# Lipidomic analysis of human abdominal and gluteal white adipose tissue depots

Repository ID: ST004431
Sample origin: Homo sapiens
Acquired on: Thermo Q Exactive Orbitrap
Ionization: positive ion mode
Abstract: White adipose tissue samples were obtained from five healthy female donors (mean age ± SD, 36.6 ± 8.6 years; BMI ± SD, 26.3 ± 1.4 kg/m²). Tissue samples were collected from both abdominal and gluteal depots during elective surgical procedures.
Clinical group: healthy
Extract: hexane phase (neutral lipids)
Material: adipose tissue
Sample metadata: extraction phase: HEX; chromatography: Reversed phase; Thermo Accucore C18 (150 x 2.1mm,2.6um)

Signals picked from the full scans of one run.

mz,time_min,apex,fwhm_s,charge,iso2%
934.809,12.40,3.2e5,13,1,-
671.487,12.40,3.0e5,11,-,-
666.532,12.40,2.0e5,11,-,-
358.202,12.45,2.5e5,318,-,-
703.546,12.45,9.1e4,48,-,-
662.574,12.49,2.3e5,16,-,-
577.483,12.49,2.3e5,16,-,-
667.531,12.49,1.6e5,13,-,-
394.303,12.49,1.4e5,316,-,-
699.598,12.49,7.6e4,16,-,-
654.569,12.54,5.6e5,35,1,13
647.466,12.54,5.2e5,27,1,-
337.236,12.54,8.1e4,61,-,-
354.895,12.58,9.3e4,150,-,-
372.167,12.58,9.0e4,61,-,-
455.315,12.58,9.0e4,147,-,-
266.173,12.58,7.9e4,120,-,-
307.857,12.58,6.9e4,51,-,-
600.522,12.62,1.4e6,13,-,-
605.477,12.62,9.4e5,13,1,-
838.749,12.62,7.7e4,58,-,-
452.235,12.62,6.9e4,29,-,-
529.463,12.67,4.7e5,13,-,-
597.487,12.67,4.6e5,11,-,-
624.558,12.67,3.5e5,13,-,-
629.514,12.67,2.9e5,13,-,-
301.901,12.67,8.2e4,72,-,-
458.349,12.67,6.2e4,21,-,-
922.293,12.71,5.3e5,11,1,84
699.498,12.71,1.8e5,21,-,-
514.878,12.71,7.2e4,43,-,-
457.274,12.71,7.2e4,24,-,-
424.204,12.71,7.1e4,53,-,-
657.508,12.76,1.7e6,13,1,-
678.568,12.76,8.3e5,27,1,-
603.498,12.76,5.7e5,13,1,-
683.524,12.76,5.7e5,24,1,-
673.482,12.76,5.5e5,13,1,-
680.584,12.76,4.3e5,13,1,-
738.626,12.76,4.2e5,37,1,-
598.542,12.76,3.7e5,13,-,-
743.582,12.76,2.7e5,21,1,-
769.597,12.76,2.7e5,37,1,-
568.429,12.76,2.0e5,11,-,-
609.595,12.76,1.3e5,11,-,-
439.817,12.76,6.4e4,16,-,-
532.884,12.76,6.4e4,19,-,-
378.901,12.76,6.4e4,11,-,-
712.610,12.80,2.4e5,37,1,-
717.566,12.80,1.6e5,19,-,-
429.261,12.80,7.1e4,16,-,-
372.067,12.80,6.4e4,19,-,-
795.613,12.85,2.2e5,21,1,-
644.563,12.85,1.2e5,13,-,-
429.374,12.85,1.1e5,98,-,-
577.482,12.89,2.6e5,11,-,-
779.660,12.89,7.7e4,29,-,-
257.137,12.89,7.5e4,72,-,-
704.584,12.94,8.8e5,21,1,-
614.537,12.94,3.7e5,16,1,-
790.657,12.94,3.1e5,21,1,-
714.589,12.94,2.9e5,16,-,-
619.493,12.94,2.1e5,21,-,-
662.574,12.94,2.0e5,11,-,-
459.303,12.94,9.9e4,147,-,-
385.155,12.94,8.7e4,141,-,-
255.196,12.94,8.1e4,74,-,-
454.294,12.94,7.8e4,19,-,-
796.739,12.94,7.0e4,43,-,-
341.269,12.94,6.9e4,48,-,-
419.353,12.98,1.3e6,11,1,-
531.479,12.98,1.1e6,11,1,-
764.642,12.98,4.7e5,35,1,-
562.521,12.98,4.6e5,13,1,-
879.820,12.98,1.3e5,324,-,-
681.998,12.98,1.0e5,27,-,-
396.908,12.98,9.1e4,59,-,-
270.215,12.98,8.1e4,160,-,-
878.747,12.98,7.6e4,29,-,-
439.873,12.98,6.8e4,45,-,-
301.294,12.98,6.8e4,35,-,-
561.111,12.98,6.8e4,29,-,-
325.238,12.98,6.7e4,21,-,-
414.271,13.02,1.1e6,321,-,-
441.299,13.02,3.7e5,318,-,-
369.889,13.02,1.6e5,335,-,-
469.330,13.02,1.5e5,203,-,-
696.578,13.02,1.2e5,51,-,-
317.116,13.02,9.3e4,150,-,-
504.861,13.02,8.9e4,51,-,-
385.235,13.02,6.5e4,21,-,-
730.599,13.07,1.6e5,16,-,-
659.484,13.07,1.3e5,48,-,-
728.606,13.07,9.2e4,19,-,-
492.886,13.07,7.9e4,58,-,-
446.889,13.07,7.7e4,48,-,-
709.541,13.11,4.8e5,24,1,-
591.398,13.11,3.4e5,13,-,-
530.516,13.11,1.5e5,11,-,-
391.108,13.11,8.8e4,72,-,-
415.107,13.11,8.1e4,61,-,-
709.826,13.11,7.7e4,59,-,-
342.869,13.11,6.8e4,59,-,-
270.280,13.16,1.3e5,107,-,-
427.848,13.16,8.6e4,72,-,-
552.198,13.16,8.1e4,155,-,-
513.420,13.16,7.0e4,21,-,-
706.598,13.20,1.5e5,48,-,-
536.167,13.20,1.2e5,158,-,-
253.180,13.20,9.3e4,61,-,-
426.843,13.20,7.6e4,48,-,-
678.568,13.25,9.4e5,16,1,-
683.524,13.25,6.3e5,16,1,-
699.497,13.25,1.8e5,13,-,-
412.854,13.25,7.6e4,61,-,-
429.261,13.25,6.8e4,13,-,-
640.553,13.29,2.5e5,40,1,-
645.508,13.29,1.7e5,34,-,-
478.845,13.29,1.0e5,155,-,-
818.190,13.33,1.9e5,13,1,-
756.638,13.33,1.5e5,21,-,-
808.668,13.33,9.5e4,16,-,-
666.604,13.38,9.3e5,13,1,-
603.536,13.38,7.3e5,16,-,-
687.536,13.38,7.3e5,13,-,-
728.582,13.38,5.9e5,11,-,-
711.515,13.38,5.7e5,11,-,-
729.586,13.38,5.3e5,11,-,-
733.538,13.38,4.3e5,13,-,-
703.548,13.38,2.0e5,16,-,-
703.510,13.38,1.7e5,13,-,-
699.598,13.38,1.0e5,16,-,-
315.254,13.38,8.8e4,59,-,-
782.651,13.42,2.3e5,24,-,-
268.199,13.42,1.1e5,265,-,-
779.660,13.42,1.1e5,51,-,-
783.613,13.42,1.1e5,24,-,-
272.945,13.42,1.0e5,483,-,-
759.610,13.42,9.6e4,16,-,-
717.565,13.42,8.6e4,32,-,-
514.377,13.42,8.2e4,141,-,-
649.482,13.47,9.1e5,16,1,13
683.501,13.47,7.1e5,11,-,-
341.306,13.47,4.0e5,51,-,-
690.604,13.47,3.9e5,11,-,-
521.383,13.47,3.5e5,203,1,-
692.584,13.47,1.7e5,29,-,-
742.621,13.47,1.4e5,37,-,-
476.331,13.47,1.3e5,267,-,-
553.392,13.47,9.2e4,19,-,-
313.274,13.51,1.6e6,16,1,-
685.499,13.51,1.6e6,11,1,-
656.565,13.51,1.1e6,11,-,-
703.569,13.51,7.6e5,11,-,-
698.615,13.51,7.3e5,11,-,-
595.531,13.51,6.4e5,11,1,-
702.490,13.51,4.0e5,13,-,-
666.568,13.51,4.0e5,13,-,-
675.471,13.51,3.7e5,11,1,-
677.496,13.51,3.4e5,11,-,-
753.488,13.51,3.3e5,11,-,-
529.463,13.51,2.4e5,16,-,-
671.523,13.51,2.2e5,19,1,-
493.352,13.51,1.9e5,200,-,-
697.538,13.51,1.1e5,11,-,-
388.343,13.51,1.0e5,211,-,-
326.233,13.51,1.0e5,206,-,-
289.274,13.51,9.6e4,149,-,-
328.358,13.51,8.3e4,96,-,-
266.173,13.51,7.9e4,29,-,-
432.333,13.51,7.9e4,16,-,-
429.261,13.60,9.2e4,16,-,-
270.215,13.60,7.7e4,16,-,-
586.542,13.64,1.2e6,13,-,-
607.472,13.64,4.1e5,11,-,-
659.481,13.64,3.0e5,11,-,-
551.504,13.64,2.1e5,16,-,-
372.137,13.64,1.0e5,93,-,-
811.645,13.69,1.9e5,61,1,-
996.312,13.73,3.6e5,8,1,-
785.628,13.73,2.9e5,19,1,-
508.510,13.73,2.3e5,11,-,-
630.620,13.73,1.6e5,19,-,-
780.672,13.78,4.7e5,19,1,-
806.688,13.78,2.8e5,61,1,-
337.274,13.78,1.5e5,13,-,-
257.191,13.78,9.2e4,206,-,-
415.107,13.78,8.7e4,29,-,-
252.998,13.78,7.1e4,16,-,-
704.584,13.82,9.2e5,13,1,-
709.619,13.82,5.7e5,19,-,-
730.600,13.82,4.7e5,13,1,-
709.541,13.82,4.0e5,11,-,-
481.474,13.82,3.5e5,11,-,-
626.574,13.82,3.4e5,13,-,-
631.529,13.82,3.0e5,13,-,-
411.400,13.82,1.8e5,11,-,-
372.321,13.82,1.7e5,270,-,-
420.320,13.82,1.3e5,205,-,-
273.262,13.82,1.3e5,324,-,-
655.337,13.82,1.2e5,203,-,-
698.593,13.82,1.1e5,32,-,-
411.173,13.82,1.1e5,195,-,-
433.333,13.82,1.1e5,189,-,-
682.365,13.82,9.8e4,24,-,-
459.303,13.82,9.8e4,59,-,-
646.615,13.87,7.0e5,13,1,-
702.516,13.87,4.7e5,21,-,-
832.705,13.87,2.8e5,45,1,-
735.555,13.87,2.5e5,13,-,-
725.516,13.87,1.6e5,69,-,-
750.626,13.87,1.3e5,256,-,-
863.754,13.87,7.2e4,16,-,-
726.625,13.91,2.5e5,43,1,-
837.659,13.91,2.3e5,43,1,-
792.673,13.95,8.6e5,24,1,29
683.603,13.95,7.8e5,21,1,-
797.628,13.95,7.2e5,19,1,14
600.572,13.95,7.0e5,11,1,-
605.513,13.95,1.8e5,13,-,-
724.609,13.95,1.8e5,281,-,-
813.603,13.95,1.4e5,16,-,-
549.488,13.95,1.2e5,21,-,-
820.704,13.95,1.2e5,19,-,-
549.919,13.95,1.1e5,16,-,-
850.718,13.95,8.5e4,13,-,-
852.730,14.00,1.0e5,19,-,-
385.211,14.00,9.4e4,13,-,-
364.343,14.00,9.1e4,246,-,-
536.167,14.00,8.6e4,69,-,-
376.270,14.00,7.4e4,21,-,-
257.137,14.00,7.2e4,19,-,-
766.657,14.04,1.3e6,27,1,16
771.613,14.04,1.2e6,21,1,15
744.593,14.04,1.6e5,11,-,-
381.301,14.04,1.1e5,21,-,-
278.894,14.04,7.5e4,59,-,-
727.529,14.09,1.0e6,21,-,-
734.630,14.09,7.7e5,24,1,15
745.597,14.09,3.2e5,21,1,-
787.587,14.09,2.5e5,24,1,-
269.227,14.09,2.1e5,16,-,-
664.589,14.09,1.3e5,11,-,-
657.584,14.13,4.3e5,19,-,-
436.872,14.13,1.1e5,75,-,-
356.289,14.13,9.7e4,61,-,-
642.568,14.18,5.1e5,19,1,-
777.638,14.18,4.3e5,13,-,-
740.642,14.18,3.8e5,27,1,-
755.656,14.18,3.8e5,13,-,-
351.100,14.18,2.6e5,318,-,-
383.316,14.18,1.6e5,40,-,-
641.839,14.18,1.2e5,406,-,-
464.375,14.18,1.2e5,254,-,-
442.126,14.18,1.1e5,64,-,-
304.155,14.18,1.0e5,129,-,-
432.333,14.18,9.2e4,54,-,-
585.529,14.18,8.9e4,21,-,-
378.901,14.18,8.5e4,43,-,-
894.807,14.18,7.9e4,21,-,-
732.615,14.22,1.3e6,29,1,-
429.241,14.22,9.8e5,56,1,-
701.410,14.22,6.8e5,19,1,-
737.571,14.22,6.4e5,32,1,-
753.546,14.22,2.1e5,27,1,-
583.880,14.22,2.0e5,437,-,-
422.327,14.22,1.6e5,125,-,-
575.503,14.22,1.4e5,21,-,-
427.847,14.22,1.1e5,83,-,-
411.120,14.22,1.1e5,238,-,-
358.855,14.22,1.1e5,59,-,-
902.749,14.22,1.1e5,48,-,-
876.730,14.22,1.1e5,56,-,-
794.725,14.22,1.0e5,107,-,-
411.173,14.22,9.8e4,59,-,-
683.421,14.22,9.6e4,11,-,-
852.797,14.22,9.4e4,64,-,-
628.500,14.22,9.2e4,38,-,-
300.218,14.22,9.1e4,216,-,-
561.111,14.22,9.0e4,40,-,-
253.180,14.22,8.7e4,59,-,-
317.886,14.22,8.3e4,59,-,-
689.513,14.22,7.7e4,13,-,-
685.438,14.27,7.9e5,24,1,-
681.422,14.27,3.0e5,21,-,-
760.644,14.27,1.7e5,32,-,-
615.959,14.27,1.4e5,235,-,-
290.867,14.27,1.2e5,240,-,-
252.998,14.27,9.3e4,24,-,-
377.327,14.27,8.6e4,302,-,-
620.599,14.31,4.8e5,11,-,-
429.374,14.31,1.1e5,19,-,-
317.116,14.31,1.1e5,45,-,-
573.851,14.35,1.6e5,321,-,-
342.374,14.35,1.1e5,112,-,-
299.111,14.40,2.2e5,386,-,-
928.762,14.40,9.3e4,32,-,-
782.584,14.44,5.0e5,11,1,-
765.557,14.44,3.3e5,11,-,-
787.540,14.44,2.6e5,11,-,-
784.647,14.49,4.1e5,13,1,-
789.602,14.49,2.5e5,16,-,-
761.570,14.49,1.7e5,24,-,-
469.330,14.49,1.3e5,102,-,-
421.336,14.49,9.2e4,51,-,-
479.263,14.49,9.1e4,30,-,-
549.920,14.49,7.0e4,19,-,-
593.945,14.53,9.5e4,46,-,-
385.155,14.53,8.9e4,30,-,-
694.600,14.58,6.8e5,45,1,-
425.216,14.58,2.1e5,383,-,-
715.529,14.58,1.1e5,13,-,-
301.142,14.62,8.7e5,140,-,-
335.126,14.62,7.0e5,318,1,-
699.555,14.62,4.3e5,30,1,-
668.584,14.67,9.2e5,46,1,-
673.540,14.67,6.0e5,24,1,-
666.605,14.67,5.4e5,13,1,-
393.299,14.67,5.3e5,137,-,-
671.561,14.67,4.5e5,13,1,-
592.604,14.67,1.8e5,11,-,-
782.687,14.71,2.3e5,62,1,-
437.876,14.76,2.5e5,388,-,-
787.642,14.76,1.8e5,35,1,-
820.704,14.76,9.8e4,21,-,-
308.280,14.76,9.2e4,38,-,-
252.998,14.76,8.8e4,16,-,-
301.901,14.76,8.6e4,83,-,-
429.262,14.76,8.2e4,13,-,-
279.181,14.76,7.9e4,19,-,-
439.380,14.80,3.9e5,16,-,-
720.615,14.80,3.1e5,29,1,-
725.571,14.80,2.0e5,27,-,-
889.692,14.80,1.5e5,48,-,-
508.546,14.85,2.9e5,13,-,-
686.619,14.85,1.6e5,48,-,-
884.737,14.85,1.3e5,70,-,-
799.644,14.85,1.1e5,11,-,-
702.537,14.85,9.9e4,32,-,-
261.112,14.85,9.1e4,51,-,-
858.720,14.89,1.7e5,27,1,-
863.676,14.89,1.7e5,51,-,-
315.254,14.89,8.0e4,27,-,-
654.617,14.93,1.2e6,11,1,-
638.657,14.93,7.2e5,13,1,-
758.630,14.93,6.0e5,16,1,-
763.586,14.93,3.6e5,19,1,-
631.555,14.93,1.5e5,11,-,-
772.645,14.93,1.3e5,16,-,-
922.772,14.93,1.0e5,27,-,-
834.719,14.98,1.2e6,46,1,-
839.675,14.98,1.1e6,46,1,-
744.614,14.98,4.0e5,16,1,-
634.615,14.98,2.7e5,11,-,-
749.570,14.98,2.0e5,13,-,-
855.648,14.98,1.8e5,24,-,-
546.833,14.98,9.3e4,85,-,-
385.211,14.98,9.3e4,46,-,-
808.704,15.02,1.1e6,19,1,-
813.659,15.02,1.0e6,19,1,-
829.633,15.02,1.4e5,11,-,-
273.185,15.02,1.3e5,332,-,-
417.346,15.02,1.1e5,62,-,-
718.599,15.07,2.5e5,11,-,-
815.619,15.07,1.5e5,35,-,-
781.558,15.07,1.4e5,11,-,-
270.215,15.07,1.1e5,48,-,-
257.190,15.07,9.8e4,56,-,-
619.528,15.11,9.8e5,13,1,-
614.573,15.11,4.9e5,13,-,-
911.727,15.11,1.4e5,19,-,-
549.488,15.11,1.4e5,16,-,-
437.363,15.11,1.2e5,11,-,-
358.151,15.11,1.2e5,324,-,-
915.707,15.11,1.0e5,37,-,-
326.233,15.11,1.0e5,51,-,-
298.246,15.11,9.9e4,54,-,-
446.889,15.11,8.2e4,72,-,-
906.260,15.16,1.5e6,11,1,71
860.735,15.16,1.1e6,51,1,-
865.690,15.16,1.0e6,49,1,-
770.630,15.16,3.3e5,11,-,-
881.662,15.16,1.4e5,27,-,-
692.836,15.16,1.3e5,198,-,-
275.259,15.16,1.2e5,316,-,-
488.360,15.16,1.1e5,316,-,-
648.630,15.20,1.0e6,11,1,-
878.745,15.20,2.6e5,38,1,-
674.413,15.20,1.1e5,265,-,-
447.905,15.25,3.7e5,407,-,-
708.549,15.25,2.0e5,27,-,-
411.348,15.25,1.6e5,32,-,-
453.326,15.25,1.5e5,500,-,-
436.872,15.25,1.0e5,19,-,-
824.767,15.25,9.0e4,16,-,-
781.577,15.29,5.9e5,46,-,-
930.777,15.29,4.4e5,27,1,-
752.640,15.29,2.7e5,67,1,-
365.106,15.29,2.3e5,503,-,-
935.735,15.29,2.0e5,32,-,-
